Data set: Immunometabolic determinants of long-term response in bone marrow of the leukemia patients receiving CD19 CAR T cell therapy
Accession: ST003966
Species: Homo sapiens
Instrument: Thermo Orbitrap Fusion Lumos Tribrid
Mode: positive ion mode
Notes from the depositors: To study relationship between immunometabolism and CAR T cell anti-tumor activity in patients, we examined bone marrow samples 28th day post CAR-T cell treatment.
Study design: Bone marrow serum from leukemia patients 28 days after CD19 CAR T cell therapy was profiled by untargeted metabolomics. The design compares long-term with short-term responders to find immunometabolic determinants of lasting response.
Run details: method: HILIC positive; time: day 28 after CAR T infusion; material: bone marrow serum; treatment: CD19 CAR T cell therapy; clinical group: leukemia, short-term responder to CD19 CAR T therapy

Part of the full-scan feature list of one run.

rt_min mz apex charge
0.04 269.0994 1.0e7 1
0.05 226.1803 2.3e6 -
0.13 122.0964 4.4e6 -
0.16 125.1073 3.1e6 -
0.19 278.1387 2.8e6 -
0.46 124.0869 2.7e6 -
0.58 252.0197 7.0e6 -
0.59 122.0964 5.6e6 -
0.60 210.9931 3.6e6 -
0.81 264.1595 6.6e7 1
0.83 354.1005 7.2e6 1
0.83 475.2969 4.4e6 1
0.84 223.0748 2.6e6 -
0.84 206.0482 2.4e6 -
0.87 663.4536 3.5e6 1
0.87 399.2505 2.2e6 1
0.88 355.0699 8.1e6 1
0.88 628.1947 3.2e6 1
0.88 489.3126 2.8e6 1
0.88 445.1200 2.5e6 1
0.89 371.1011 1.2e7 1
0.89 223.0638 3.7e6 -
0.89 248.0590 3.1e6 -
0.89 554.1755 3.1e6 -
0.90 430.3795 2.0e7 1
0.90 429.3726 1.6e7 -
0.90 125.1073 3.0e6 -
0.90 445.3675 2.3e6 -
0.91 446.3991 1.7e7 1
0.91 428.3886 5.6e6 1
0.91 324.3261 4.1e6 1
0.92 430.2434 4.0e6 1
0.93 369.3514 1.1e7 -
0.94 338.3418 1.3e7 1
0.94 228.1959 2.7e6 -
0.95 376.2594 1.0e8 1
0.95 393.2861 5.0e7 1
0.95 542.4262 5.2e6 1
0.95 401.3414 3.3e6 -
0.95 440.3582 2.5e6 1
0.96 312.1597 1.9e7 1
0.96 426.3428 1.2e7 1
0.96 484.3843 9.7e6 1
0.96 586.4525 8.0e6 1
0.96 644.4943 3.5e6 -
0.97 359.3156 4.2e7 1
0.97 341.3050 4.2e7 1
0.97 376.3420 2.1e7 1
0.97 357.3000 1.6e7 1
0.97 528.4105 1.4e7 1
0.97 265.2526 1.1e7 -
0.97 374.3265 1.0e7 -
0.97 339.2893 9.8e6 1
0.97 688.5202 4.1e6 1
0.97 267.2683 3.9e6 -
0.97 368.3007 2.3e6 1
0.98 313.2738 4.7e7 1
0.98 331.2844 4.4e7 1
0.98 348.3108 1.9e7 -
0.98 470.3686 1.8e7 1
0.98 572.4367 1.5e7 1
0.98 412.3270 1.4e7 1
0.98 383.1520 1.1e7 1
0.98 630.4788 7.5e6 1
0.98 732.5463 4.4e6 1
0.98 95.0855 3.2e6 -
0.98 466.4252 2.8e6 -
0.98 790.5880 2.2e6 -
0.99 286.1439 2.8e8 1
0.99 355.2842 6.5e7 1
0.99 514.3947 1.9e7 1
0.99 390.3215 1.6e7 -
0.99 373.2948 1.1e7 -
0.99 616.4629 1.1e7 1
0.99 134.0600 1.1e7 1
0.99 674.5048 8.2e6 1
0.99 776.5715 4.8e6 1
0.99 506.3792 4.1e6 2
0.99 354.2849 4.1e6 -
0.99 201.0546 3.8e6 -
0.99 326.3054 3.1e6 -
0.99 535.4002 2.5e6 2
1.00 499.3714 1.7e7 2
1.00 456.3531 1.7e7 -
1.00 558.4206 1.4e7 1
1.00 398.3113 1.3e7 1
1.00 528.3922 1.2e7 2
1.00 477.3583 8.8e6 2
1.00 96.0444 8.2e6 -
1.00 579.4264 7.9e6 2
1.00 718.5308 7.6e6 1
1.00 448.3376 6.8e6 2
1.00 557.4130 4.4e6 2
1.00 198.0947 4.3e6 -
1.00 353.2680 3.7e6 -
1.00 608.4478 2.8e6 -
1.00 350.1224 1.4e9 1
1.00 281.0897 1.0e8 1
1.00 299.1393 4.3e7 1
1.00 521.3845 2.1e7 2
1.00 585.2697 2.1e7 1
1.00 470.3505 2.0e7 2
1.00 500.3784 1.5e7 1
1.00 550.4057 1.4e7 2
1.00 584.2628 1.3e7 -
1.00 283.1078 1.0e7 1
1.00 127.0666 9.3e6 -
1.00 660.4888 9.0e6 1
1.00 601.4396 9.0e6 2
1.00 602.4464 8.9e6 1
1.00 199.1693 5.8e6 -
1.00 762.5567 5.7e6 -
1.00 181.1587 5.1e6 -
1.00 127.0353 4.6e6 -
1.00 340.2695 4.5e6 -
1.00 327.2533 3.6e6 -
1.00 652.9753 3.5e6 -
1.00 581.2394 3.5e6 -
1.00 484.3489 2.7e6 -
1.00 163.1482 2.6e6 -
1.02 400.0773 9.8e7 1
1.02 224.0632 8.7e7 1
1.02 415.2116 4.1e7 1
1.02 492.3637 2.7e7 2
1.02 543.3977 2.6e7 2
1.02 248.0224 2.2e7 1
1.02 432.2380 1.6e7 -
1.02 572.4184 1.5e7 2
1.02 230.0847 1.3e7 -
1.02 442.3371 1.3e7 -
1.02 623.4528 1.0e7 2
1.02 441.3298 8.6e6 -
1.02 119.0855 7.5e6 -
1.02 704.5147 6.9e6 -
1.02 272.1282 6.0e6 -
1.02 135.0805 2.5e6 -
1.02 265.0490 2.2e6 -
1.02 240.1807 6.2e7 -
1.02 514.3766 3.3e7 2
1.02 485.3558 3.1e7 1
1.02 565.4107 3.1e7 2
1.02 281.2475 2.7e7 1
1.02 463.3428 2.5e7 2
1.02 299.2583 2.3e7 1
1.02 594.4318 2.0e7 2
1.02 263.2370 1.2e7 -
1.02 434.3219 8.7e6 -
1.02 384.2955 8.2e6 -
1.02 253.2527 7.1e6 -
1.02 575.4667 5.4e6 -
1.02 559.4721 5.0e6 -
1.02 228.1960 4.8e6 -
1.02 245.2265 4.4e6 -
1.02 168.0655 4.3e6 -
1.02 118.0651 3.4e6 -
1.02 91.0542 3.0e6 -
1.02 557.4564 3.0e6 -
1.02 403.3572 2.8e6 -
1.02 81.0698 2.3e6 -
1.03 536.3898 3.8e7 -
1.03 507.3688 3.4e7 -
1.03 279.2319 2.4e7 1
1.03 456.3349 2.0e7 -
1.03 577.4823 9.1e6 1
1.03 530.3876 8.5e6 -
1.03 178.2881 6.7e6 -
1.03 297.2426 5.7e6 -
1.03 435.3468 5.1e6 -
1.03 467.3730 5.0e6 -
1.03 277.2163 4.0e6 -
1.03 251.2006 3.9e6 -
1.03 405.3729 3.5e6 1
1.03 561.4872 3.4e6 1
1.03 449.3624 3.0e6 -
1.03 579.4975 2.7e6 -
1.03 447.3464 2.6e6 -
1.03 380.0986 2.2e6 -
1.05 226.0788 3.5e7 -
1.05 786.5989 1.9e7 1
1.06 758.5687 6.0e7 1
1.06 782.5686 5.2e7 1
1.06 784.5833 2.8e7 1
1.06 760.5824 2.7e7 1
1.06 780.5530 6.8e6 -
1.07 235.1808 9.6e9 1
1.07 308.1760 1.5e7 -
1.07 231.3542 4.0e6 -
1.07 239.1037 3.5e6 -
1.07 238.1882 2.7e6 -
1.08 86.0963 1.4e8 1
1.08 234.6861 4.5e6 -
1.08 104.5253 3.4e6 -
1.08 469.3539 2.6e6 -
1.10 257.1622 4.7e6 -
1.10 701.5592 3.5e6 -
1.11 415.1688 1.6e7 1
1.11 703.5744 4.0e6 -
1.14 178.2896 7.3e6 -
1.14 75.0440 5.4e6 -
1.15 235.2107 3.4e6 -
